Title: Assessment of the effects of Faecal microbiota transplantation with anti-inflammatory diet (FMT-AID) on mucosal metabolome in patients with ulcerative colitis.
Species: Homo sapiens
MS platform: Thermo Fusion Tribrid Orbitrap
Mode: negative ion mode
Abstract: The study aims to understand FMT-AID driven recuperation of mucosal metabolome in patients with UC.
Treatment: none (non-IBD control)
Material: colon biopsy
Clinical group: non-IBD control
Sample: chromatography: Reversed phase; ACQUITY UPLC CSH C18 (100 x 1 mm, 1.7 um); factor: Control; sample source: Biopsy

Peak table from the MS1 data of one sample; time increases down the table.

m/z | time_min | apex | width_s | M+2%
221.9025 | 1.02 | 8.2e4 | 12 | -
132.9964 | 1.02 | 7.3e4 | 12 | -
133.0180 | 1.02 | 5.7e4 | 5 | -
214.9963 | 1.02 | 5.2e4 | 9 | -
304.1152 | 1.02 | 4.7e4 | 7 | -
142.9985 | 1.02 | 4.6e4 | 14 | -
293.8560 | 1.02 | 4.2e4 | 14 | -
370.9788 | 1.02 | 3.5e4 | 11 | -
343.0522 | 1.02 | 3.1e4 | 9 | -
701.1923 | 1.02 | 3.1e4 | 9 | -
133.4233 | 1.02 | 3.0e4 | 9 | -
192.9700 | 1.02 | 2.5e4 | 14 | -
266.9891 | 1.02 | 1.3e4 | 35 | -
332.0214 | 1.02 | 1.2e4 | 9 | -
337.0779 | 1.05 | 9.3e4 | 5 | -
174.0409 | 1.05 | 8.4e4 | 11 | -
211.0014 | 1.05 | 4.0e4 | 11 | -
386.0863 | 1.05 | 3.2e4 | 7 | -
197.7766 | 1.05 | 2.1e4 | 14 | -
391.0650 | 1.05 | 2.0e4 | 12 | -
281.0200 | 1.05 | 1.1e4 | 14 | -
264.9889 | 1.08 | 8.8e4 | 7 | -
125.0010 | 1.08 | 8.0e4 | 19 | -
233.0082 | 1.08 | 6.2e4 | 16 | -
89.0338 | 1.08 | 6.0e4 | 12 | -
448.0864 | 1.08 | 4.0e4 | 9 | -
301.0525 | 1.08 | 3.2e4 | 28 | -
295.8530 | 1.08 | 3.2e4 | 14 | -
126.9981 | 1.08 | 3.0e4 | 14 | -
221.8345 | 1.14 | 9.8e4 | 42 | -
200.9335 | 1.14 | 5.0e4 | 32 | -
211.0492 | 1.14 | 4.6e4 | 7 | -
378.9815 | 1.14 | 2.1e4 | 26 | -
188.9999 | 1.14 | 1.9e4 | 7 | -
156.8657 | 1.14 | 1.6e4 | 37 | -
188.8660 | 1.14 | 1.3e4 | 27 | -
245.8105 | 1.17 | 5.9e4 | 33 | -
223.8316 | 1.17 | 5.8e4 | 44 | -
89.0331 | 1.17 | 4.1e4 | 11 | -
152.0231 | 1.17 | 3.1e4 | 9 | -
